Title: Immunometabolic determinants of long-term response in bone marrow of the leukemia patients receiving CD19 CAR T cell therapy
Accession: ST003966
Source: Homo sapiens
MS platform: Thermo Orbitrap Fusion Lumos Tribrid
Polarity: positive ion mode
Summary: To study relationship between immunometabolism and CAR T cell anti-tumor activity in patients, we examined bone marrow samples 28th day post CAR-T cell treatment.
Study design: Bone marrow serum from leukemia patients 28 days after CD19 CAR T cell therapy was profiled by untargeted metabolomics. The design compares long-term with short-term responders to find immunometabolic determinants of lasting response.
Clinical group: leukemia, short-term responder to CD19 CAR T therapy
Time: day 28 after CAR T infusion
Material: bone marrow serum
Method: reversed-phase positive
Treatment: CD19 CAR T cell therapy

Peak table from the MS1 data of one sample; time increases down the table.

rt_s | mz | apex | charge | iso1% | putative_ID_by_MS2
55 | 350.892 | 1.0e7 | - | - |
55 | 418.880 | 1.0e7 | - | - |
55 | 486.867 | 9.0e6 | - | - |
55 | 554.855 | 7.9e6 | 1 | 10 |
55 | 152.947 | 6.5e6 | - | - |
56 | 288.922 | 3.8e7 | 1 | 5 |
56 | 220.935 | 1.9e7 | 1 | 4 |
56 | 622.842 | 8.2e6 | 1 | 12 |
56 | 758.816 | 8.1e6 | 1 | 13 |
56 | 690.829 | 7.9e6 | 1 | 13 |
56 | 826.804 | 6.5e6 | - | - |
57 | 424.897 | 2.2e7 | 1 | 8 |
57 | 696.846 | 2.0e7 | - | - |
57 | 628.859 | 1.9e7 | - | - |
57 | 492.884 | 1.8e7 | 1 | 8 |
57 | 356.909 | 1.7e7 | 1 | 5 |
57 | 764.834 | 1.6e7 | - | - |
57 | 560.872 | 1.6e7 | - | - |
57 | 900.808 | 1.0e7 | - | - |
57 | 272.944 | 6.2e6 | - | - |
57 | 832.821 | 1.3e7 | - | - |
57 | 665.861 | 7.0e6 | 1 | 16 |
57 | 968.796 | 6.2e6 | - | - |
58 | 699.855 | 8.3e6 | 1 | 12 |
58 | 733.849 | 7.2e6 | 1 | 13 |
58 | 767.842 | 7.2e6 | 1 | 15 |
58 | 631.868 | 7.1e6 | - | - |
58 | 801.836 | 7.0e6 | - | - |
58 | 903.816 | 6.5e6 | 1 | 22 |
58 | 835.830 | 6.4e6 | 1 | 28 |
58 | 937.810 | 5.5e6 | - | - |
58 | 597.874 | 5.2e6 | - | - |
58 | 869.823 | 5.2e6 | - | - |
59 | 702.863 | 1.3e8 | 1 | 11 |
59 | 634.876 | 1.1e8 | 1 | 10 |
59 | 770.851 | 1.0e8 | 1 | 13 |
59 | 838.838 | 9.5e7 | 1 | 13 |
59 | 906.825 | 6.1e7 | 1 | 15 |
59 | 974.812 | 4.0e7 | 1 | 17 |
59 | 668.870 | 3.3e7 | 1 | 10 |
59 | 736.857 | 3.3e7 | 1 | 10 |
59 | 804.844 | 2.9e7 | 1 | 17 |
59 | 872.832 | 2.6e7 | 1 | 15 |
59 | 1042.800 | 2.4e7 | 1 | 18 |
59 | 600.883 | 2.3e7 | 1 | 10 |
59 | 940.819 | 1.9e7 | 1 | 21 |
59 | 812.831 | 1.6e7 | 1 | 17 |
59 | 744.845 | 1.6e7 | 1 | 25 |
59 | 676.857 | 1.5e7 | 1 | 18 |
59 | 710.850 | 1.5e7 | 1 | 15 |
59 | 642.863 | 1.4e7 | 1 | 16 |
59 | 778.838 | 1.4e7 | 1 | 27 |
59 | 1008.806 | 1.4e7 | 1 | 20 |
59 | 846.825 | 1.3e7 | 1 | 21 |
59 | 1110.787 | 1.3e7 | 1 | 20 |
59 | 880.819 | 1.2e7 | 1 | 28 |
59 | 914.812 | 1.1e7 | - | - |
59 | 1076.793 | 1.1e7 | 1 | 19 |
59 | 922.799 | 9.4e6 | 1 | 17 |
59 | 608.870 | 9.2e6 | 1 | 16 |
59 | 982.799 | 8.7e6 | 1 | 20 |
59 | 839.339 | 8.6e6 | 2 | 144 |
59 | 948.806 | 8.6e6 | 1 | 20 |
59 | 737.359 | 8.5e6 | - | - |
59 | 771.353 | 7.9e6 | - | - |
59 | 805.346 | 7.6e6 | 2 | 63 |
59 | 873.334 | 7.5e6 | 2 | 53 |
59 | 1178.774 | 7.4e6 | 1 | 25 |
59 | 907.327 | 7.4e6 | 2 | 125 |
59 | 1016.793 | 7.4e6 | - | - |
59 | 191.077 | 6.7e6 | - | - |
59 | 1050.787 | 6.5e6 | - | - |
59 | 1144.779 | 6.4e6 | - | - |
59 | 635.378 | 6.0e6 | - | - |
59 | 941.320 | 5.9e6 | 2 | 71 |
59 | 975.314 | 5.4e6 | 2 | 123 |
60 | 226.952 | 2.6e8 | 1 | 4 |
60 | 430.914 | 1.4e8 | 1 | 7 |
60 | 566.889 | 1.0e8 | 1 | 9 |
60 | 498.901 | 9.1e7 | 1 | 9 |
60 | 362.926 | 8.4e7 | 1 | 6 |
60 | 158.964 | 5.0e7 | 1 | 3 |
60 | 294.939 | 1.9e7 | 1 | 4 |
60 | 446.888 | 1.9e7 | - | - |
60 | 786.824 | 1.6e7 | 1 | 17 |
60 | 718.837 | 1.6e7 | 1 | 15 |
60 | 650.850 | 1.2e7 | - | - |
60 | 378.900 | 1.2e7 | - | - |
60 | 854.812 | 1.2e7 | 1 | 19 |
60 | 582.863 | 1.2e7 | - | - |
60 | 514.875 | 1.2e7 | - | - |
60 | 703.365 | 9.0e6 | - | - |
60 | 669.372 | 7.9e6 | 2 | 41 |
60 | 169.095 | 6.9e6 | - | - |
60 | 990.786 | 6.4e6 | - | - |
60 | 242.926 | 2.4e7 | 1 | 3 |
60 | 833.824 | 8.6e6 | 1 | 30 |
60 | 629.861 | 8.4e6 | - | - |
60 | 765.836 | 8.1e6 | - | - |
60 | 901.811 | 6.2e6 | - | - |
60 | 867.817 | 6.1e6 | - | - |
61 | 420.885 | 3.8e7 | 1 | 6 |
61 | 692.834 | 3.4e7 | - | - |
61 | 760.821 | 2.9e7 | - | - |
61 | 352.897 | 2.4e7 | - | - |
61 | 828.809 | 2.1e7 | - | - |
61 | 896.796 | 1.3e7 | - | - |
62 | 216.923 | 7.0e7 | - | - |
62 | 164.930 | 1.2e7 | - | - |
62 | 191.040 | 4.3e7 | 1 | 4 |
62 | 169.058 | 3.5e7 | - | - |
62 | 175.119 | 2.4e7 | - | - |
62 | 156.077 | 1.1e7 | - | - |
62 | 206.894 | 9.2e6 | - | - |
62 | 170.092 | 6.6e6 | - | - |
62 | 208.891 | 5.6e6 | - | - |
62 | 150.014 | 5.2e6 | - | - |
63 | 147.076 | 4.1e7 | - | - |
63 | 130.050 | 3.4e7 | - | - | C5H8NO3+
63 | 162.112 | 2.7e8 | 1 | 7 | C7H16NO3+
63 | 164.029 | 8.7e6 | - | - |
63 | 120.065 | 7.0e6 | 1 | 3 | C4H10NO3+
64 | 114.066 | 1.9e7 | 1 | 5 |
64 | 151.144 | 8.1e6 | - | - | C6H19N2O2+
64 | 148.060 | 7.7e6 | 1 | 6 | glutamic acid, C5H9NO4 [M+H]+
64 | 203.052 | 2.1e8 | 1 | 7 |
64 | 383.115 | 1.3e7 | 1 | 14 |
64 | 258.110 | 8.0e6 | 1 | 10 | C8H21NO6P+
65 | 205.068 | 8.1e7 | 1 | 7 |
65 | 118.086 | 6.4e7 | 1 | 6 |
66 | 129.066 | 1.3e7 | - | - | C5H9N2O2+
67 | 132.077 | 2.6e7 | 1 | 4 | Creatine, C4H9N3O2 [M+H]+
67 | 146.117 | 1.1e7 | 1 | 8 | C7H16NO2+
68 | 142.948 | 5.4e6 | - | - |
68 | 372.102 | 5.6e6 | - | - |
69 | 116.071 | 1.0e8 | 1 | 0 | C5H10NO2+
69 | 117.074 | 6.1e6 | 1 | 7 |
70 | 187.058 | 1.1e7 | 1 | 6 | C6H12NaO5+
72 | 130.086 | 6.3e6 | - | - | C6H12NO2+
72 | 315.080 | 3.6e8 | 1 | 11 |
72 | 331.054 | 9.4e6 | 1 | 11 |
72 | 293.079 | 7.9e6 | - | - |
72 | 651.134 | 5.8e6 | 1 | 21 |
73 | 629.152 | 2.1e7 | 1 | 24 |
73 | 116.071 | 6.6e6 | - | - | C5H9NO2 [M+H]+
73 | 293.082 | 5.5e6 | - | - |
74 | 144.102 | 1.6e8 | 1 | 7 | C7H14NO2+
74 | 337.062 | 2.8e7 | 1 | 10 |
74 | 229.118 | 6.3e6 | 1 | 11 |
74 | 371.101 | 2.0e7 | - | - |
74 | 355.070 | 6.4e6 | 1 | 27 |
74 | 359.044 | 5.7e6 | - | - |
75 | 346.009 | 1.1e7 | - | - |
76 | 358.996 | 5.4e6 | 1 | 13 |
77 | 146.081 | 7.8e6 | - | - |
77 | 160.060 | 3.5e7 | - | - | C6H10NO4+
77 | 132.065 | 1.7e7 | 1 | 8 | C5H10NO3+
77 | 247.093 | 8.6e6 | 1 | 10 | C9H15N2O6+
78 | 293.098 | 1.0e9 | 1 | 11 |
78 | 235.093 | 3.0e7 | - | - |
78 | 189.087 | 1.2e7 | 1 | 7 | C7H13N2O4+
78 | 638.100 | 5.9e6 | 1 | 35 |
80 | 160.133 | 2.2e7 | 1 | 9 | C8H18NO2+
82 | 126.136 | 8.9e8 | 1 | 0 |
82 | 127.139 | 5.1e7 | 1 | 12 |
82 | 125.130 | 1.6e7 | - | - |
82 | 471.138 | 6.6e6 | 1 | 18 |
83 | 462.144 | 5.8e6 | 1 | 25 |
83 | 118.086 | 1.2e8 | 1 | 5 | C5H12NO2+
86 | 355.025 | 6.9e6 | 1 | 15 |
86 | 337.015 | 2.5e7 | 1 | 14 |
86 | 358.996 | 7.0e6 | 1 | 17 |
87 | 130.086 | 5.8e6 | - | - | C6H12NO2+
88 | 156.077 | 7.1e6 | 1 | 6 | C6H10N3O2+
89 | 204.123 | 1.4e8 | 1 | 9 | C9H18NO4+
89 | 169.036 | 4.1e8 | 1 | 5 |
89 | 505.043 | 1.6e7 | 1 | 23 |
89 | 337.064 | 1.2e7 | - | - |
89 | 191.017 | 5.5e6 | - | - |
89 | 170.032 | 5.4e6 | - | - |
90 | 150.058 | 1.1e8 | 1 | 6 | Methionine, C5H11NO2S [M+H]+
90 | 137.046 | 6.1e7 | - | - |
90 | 133.032 | 3.7e7 | 1 | 7 | C5H9O2S+
90 | 288.189 | 2.4e7 | 1 | 12 |
90 | 270.179 | 2.3e7 | 1 | 11 |
90 | 130.086 | 2.1e7 | 1 | 6 | C6H12NO2+
90 | 123.055 | 1.0e7 | - | - | Nicotinamide, C6H6N2O [M+H]+
91 | 371.020 | 9.0e6 | 1 | 16 |
91 | 141.959 | 5.8e6 | - | - |
93 | 219.041 | 5.2e7 | 1 | 7 |
93 | 214.086 | 1.5e7 | 1 | 7 |
94 | 202.180 | 1.3e7 | 1 | 12 | 4-Hydroxy-1-(2-hydroxyethyl)-2,2,6,6-tetramethylpiperidine, C11H23NO2 [M+H]+
94 | 215.016 | 2.3e7 | 1 | 7 |
94 | 210.061 | 5.4e6 | 1 | 7 |
97 | 153.041 | 9.8e6 | 1 | 7 |
99 | 182.081 | 2.9e8 | 1 | 10 | Tyrosine, C9H11NO3 [M+H]+
99 | 136.076 | 8.9e7 | 1 | 9 | C8H10NO+
99 | 165.055 | 8.5e7 | 1 | 10 | C9H9O3+
99 | 123.044 | 3.7e7 | 1 | 8 |
99 | 130.050 | 2.6e7 | 1 | 5 |
99 | 147.044 | 2.0e7 | 1 | 9 | C9H7O2+
99 | 119.049 | 2.0e7 | - | - | C8H7O+
108 | 307.038 | 8.2e6 | 1 | 10 |
113 | 132.102 | 1.1e8 | 1 | 7 |
117 | 141.959 | 6.3e6 | - | - |
125 | 132.102 | 1.9e8 | 1 | 0 | C6H14NO2+
125 | 133.105 | 1.3e7 | 1 | 6 |
130 | 139.982 | 2.1e7 | - | - |
134 | 218.139 | 9.5e6 | 1 | 11 |
149 | 153.066 | 1.1e7 | 1 | 8 | C7H9N2O2+
175 | 141.959 | 5.5e6 | - | - |
198 | 116.966 | 5.5e6 | - | - |
219 | 209.092 | 8.3e6 | 1 | 12 | Kynurenine, C10H12N2O3 [M+H]+
224 | 116.966 | 6.7e6 | - | - |
241 | 116.966 | 7.5e6 | - | - |
249 | 120.081 | 5.6e7 | - | - |
251 | 167.090 | 2.5e8 | 1 | 8 |
251 | 166.086 | 1.7e8 | - | - |
251 | 121.084 | 1.4e8 | 1 | 0 |
251 | 120.081 | 9.3e7 | - | - |
252 | 121.084 | 1.2e8 | 1 | 9 |
252 | 371.101 | 2.0e7 | 1 | 31 |
252 | 355.070 | 6.8e6 | 1 | 30 |
253 | 120.081 | 7.3e7 | - | - |
253 | 116.966 | 9.4e6 | - | - |
257 | 116.966 | 7.8e6 | - | - |
263 | 116.966 | 7.3e6 | - | - |
264 | 116.966 | 8.3e6 | - | - |
272 | 116.966 | 8.7e6 | - | - |
275 | 116.966 | 8.6e6 | - | - |
289 | 139.982 | 2.7e7 | - | - |
295 | 116.966 | 5.8e6 | - | - |
302 | 139.982 | 3.0e7 | - | - |
309 | 158.961 | 5.5e6 | - | - |
311 | 459.803 | 1.1e7 | - | - |
311 | 459.603 | 1.1e7 | 1 | 4 |
311 | 460.004 | 8.5e6 | - | - |
311 | 574.502 | 5.9e6 | 1 | 5 |
313 | 477.895 | 6.2e6 | 3 | 46 |
313 | 573.273 | 6.0e6 | 1 | 2 |
313 | 573.474 | 5.4e6 | - | - |
323 | 122.096 | 5.9e6 | 1 | 9 |
330 | 153.074 | 2.7e7 | 1 | 3 |
330 | 152.071 | 3.0e8 | 1 | 0 | C8H10NO2+
330 | 110.060 | 1.1e7 | 1 | 7 |
334 | 181.072 | 2.1e7 | 1 | 7 | Theobromine, C7H8N4O2 [M+H]+
346 | 144.081 | 2.0e7 | 1 | 11 |
346 | 118.065 | 1.7e7 | - | - | C8H8N+
346 | 132.081 | 8.6e6 | 1 | 8 | C9H10N+
346 | 188.071 | 3.5e8 | 1 | 12 |
346 | 205.097 | 2.1e8 | 1 | 12 |
346 | 146.060 | 2.8e7 | 1 | 9 |
346 | 159.092 | 1.2e7 | 1 | 12 |
346 | 170.060 | 7.7e6 | 1 | 11 |
349 | 185.129 | 8.4e6 | 1 | 9 | C9H17N2O2+
353 | 160.133 | 6.4e8 | 1 | 9 | Pregabalin, C8H17NO2 [M+H]+
353 | 142.123 | 1.5e8 | 1 | 0 | C8H16NO+
353 | 143.107 | 1.5e7 | 1 | 9 | C8H15O2+
353 | 143.126 | 1.3e7 | 1 | 2 |
353 | 124.112 | 9.4e6 | 1 | 6 |
353 | 125.096 | 6.6e6 | 1 | 8 | C8H13O+
358 | 143.061 | 1.9e7 | 1 | 6 |
361 | 378.208 | 1.6e7 | 2 | 41 |
365 | 190.993 | 5.4e6 | - | - |
367 | 114.091 | 8.7e6 | 1 | 8 |
369 | 130.159 | 8.0e6 | 1 | 9 |
370 | 300.101 | 6.7e6 | 1 | 12 | C12H18N3O4S+
374 | 291.145 | 1.0e8 | 1 | 16 |
375 | 572.712 | 1.7e7 | 1 | 4 |
375 | 572.912 | 1.4e7 | - | - |
375 | 572.512 | 1.0e7 | 1 | 17 |
375 | 573.113 | 8.3e6 | - | - |
375 | 715.638 | 7.6e6 | 2 | 67 |
375 | 715.889 | 7.1e6 | 1 | 4 |
376 | 704.158 | 9.1e6 | 1 | 4 |
376 | 703.958 | 9.1e6 | 1 | 11 |
376 | 704.358 | 6.6e6 | - | - |
376 | 879.945 | 5.3e6 | 1 | 8 |
377 | 362.151 | 1.3e7 | 1 | 20 | Levofloxacin, C18H20FN3O4 [M+H]+
380 | 603.791 | 1.9e7 | 2 | 61 |
381 | 632.302 | 3.0e7 | 2 | 64 |
381 | 675.818 | 1.5e7 | 2 | 67 |
381 | 510.759 | 6.7e6 | 2 | 48 |
381 | 768.849 | 3.1e7 | 2 | 77 |
383 | 743.342 | 1.5e7 | 3 | 127 |
385 | 733.331 | 1.5e8 | 2 | 73 |
385 | 489.223 | 5.6e6 | 3 | 95 |
385 | 235.181 | 1.3e9 | 1 | 15 | C14H23N2O+
385 | 445.243 | 7.7e6 | 2 | 64 |
386 | 236.178 | 5.7e6 | - | - |
386 | 265.118 | 7.6e6 | 1 | 12 | Phenylacetylglutamine, C13H16N2O4 [M+H]+
391 | 808.833 | 4.6e7 | 2 | 79 |
398 | 402.111 | 6.6e6 | 1 | 17 | C16H18F2N3O7+
402 | 240.181 | 6.5e6 | 1 | 10 | C10H26NO5+
403 | 264.159 | 8.7e6 | 1 | 17 | C15H22NO3+
406 | 260.186 | 6.1e6 | 1 | 13 |
413 | 761.382 | 1.2e7 | 1 | 41 |
427 | 698.786 | 2.5e7 | 2 | 72 |
429 | 226.079 | 1.2e8 | 1 | 11 |
430 | 286.201 | 4.1e7 | 1 | 16 | CAR 8:1, C15H27NO4 [M+H]+
435 | 254.060 | 3.1e8 | 1 | 10 | C10H12N3O3S+
435 | 186.222 | 6.7e7 | 1 | 13 | Tributylamine, C12H27N [M+H]+
435 | 276.041 | 4.6e7 | 1 | 9 | C10H11N3NaO3S+
437 | 589.302 | 1.6e7 | 1 | 36 |
440 | 202.217 | 1.1e7 | - | - |
440 | 224.063 | 5.5e7 | 1 | 12 |
443 | 296.070 | 7.2e7 | 1 | 12 | Acetyl-sulfamethoxazole, C12H13N3O4S [M+H]+
443 | 163.133 | 6.6e6 | - | - |
445 | 333.145 | 7.0e6 | - | - | C17H21N2O5+
447 | 934.199 | 2.6e7 | - | - |
447 | 882.300 | 2.3e7 | - | - |
447 | 794.271 | 1.8e7 | - | - |
447 | 835.916 | 1.8e7 | - | - |
447 | 836.074 | 1.7e7 | - | - |
447 | 756.497 | 1.5e7 | - | - |
447 | 756.401 | 1.4e7 | - | - |
447 | 794.221 | 1.4e7 | - | - |
447 | 794.421 | 1.3e7 | - | - |
447 | 992.400 | 1.1e7 | - | - |
447 | 794.321 | 1.1e7 | - | - |
447 | 934.377 | 1.1e7 | - | - |
447 | 794.070 | 1.1e7 | - | - |
447 | 836.180 | 1.0e7 | - | - |
447 | 1058.425 | 8.8e6 | - | - |
447 | 836.232 | 8.8e6 | - | - |
447 | 1221.256 | 6.4e6 | - | - |
447 | 1134.097 | 6.2e6 | - | - |
447 | 756.354 | 6.1e6 | 3 | 83 |
447 | 1058.360 | 5.4e6 | 3 | 296 |
448 | 882.356 | 2.2e7 | - | - |
448 | 934.140 | 2.2e7 | - | - |
448 | 934.318 | 1.8e7 | - | - |
448 | 836.022 | 1.8e7 | - | - |
448 | 934.259 | 1.8e7 | - | - |
448 | 882.244 | 1.6e7 | - | - |
448 | 835.969 | 1.6e7 | - | - |
448 | 934.435 | 1.6e7 | - | - |
448 | 836.127 | 1.6e7 | - | - |
448 | 934.023 | 1.4e7 | - | - |
448 | 835.811 | 1.4e7 | - | - |
448 | 756.449 | 1.3e7 | - | - |
448 | 934.082 | 1.3e7 | - | - |
448 | 794.121 | 1.3e7 | - | - |
448 | 835.864 | 1.3e7 | - | - |
448 | 992.649 | 1.3e7 | - | - |
448 | 756.592 | 1.3e7 | - | - |
448 | 794.171 | 1.3e7 | - | - |
448 | 992.336 | 1.3e7 | - | - |
448 | 1058.625 | 1.2e7 | - | - |
448 | 794.371 | 1.2e7 | - | - |
448 | 756.544 | 1.2e7 | - | - |
448 | 992.587 | 1.2e7 | - | - |
448 | 882.634 | 1.1e7 | - | - |
448 | 882.579 | 1.1e7 | - | - |
448 | 992.461 | 1.1e7 | - | - |
448 | 933.964 | 1.0e7 | - | - |
448 | 882.077 | 9.9e6 | 3 | 198 |
448 | 882.133 | 9.7e6 | 3 | 178 |
448 | 1058.491 | 9.0e6 | 3 | 129 |
448 | 794.020 | 8.2e6 | - | - |
448 | 1058.558 | 8.1e6 | 3 | 118 |
448 | 934.554 | 7.8e6 | - | - |
448 | 835.705 | 7.4e6 | - | - |
448 | 882.188 | 7.4e6 | 3 | 158 |
448 | 934.494 | 7.4e6 | - | - |
448 | 1134.169 | 6.9e6 | - | - |
448 | 1134.242 | 6.8e6 | - | - |
448 | 1058.759 | 6.5e6 | - | - |
448 | 722.066 | 6.3e6 | - | - |
448 | 934.612 | 6.2e6 | - | - |
448 | 722.156 | 5.9e6 | - | - |
448 | 756.305 | 5.8e6 | 3 | 112 |
448 | 722.202 | 5.6e6 | - | - |
448 | 722.019 | 5.4e6 | - | - |
448 | 756.735 | 5.3e6 | - | - |
448 | 992.524 | 1.6e7 | - | - |
450 | 310.202 | 1.6e7 | - | - | CAR 10:3, C17H27NO4 [M+H]+
451 | 948.224 | 8.9e6 | - | - |
451 | 948.510 | 6.1e6 | - | - |
451 | 663.959 | 5.7e6 | - | - |
452 | 829.697 | 1.4e7 | - | - |
452 | 829.948 | 1.2e7 | - | - |
452 | 829.822 | 1.2e7 | - | - |
452 | 737.621 | 1.0e7 | - | - |
452 | 737.732 | 1.0e7 | - | - |
452 | 829.572 | 1.0e7 | 2 | 68 |
452 | 948.080 | 8.1e6 | - | - |
452 | 947.938 | 8.0e6 | - | - |
452 | 948.367 | 7.7e6 | - | - |
452 | 737.509 | 6.7e6 | 3 | 112 |
452 | 829.446 | 6.7e6 | 1 | 17 |
452 | 737.955 | 6.3e6 | - | - |
452 | 288.217 | 1.2e7 | - | - |
453 | 1178.689 | 2.8e7 | - | - |
453 | 1178.564 | 2.5e7 | - | - |
453 | 1178.439 | 2.4e7 | - | - |
453 | 1178.314 | 1.8e7 | 2 | 109 |
453 | 1047.614 | 1.4e7 | 3 | 106 |
453 | 1178.940 | 1.3e7 | - | - |
453 | 1178.188 | 1.2e7 | 1 | 48 |
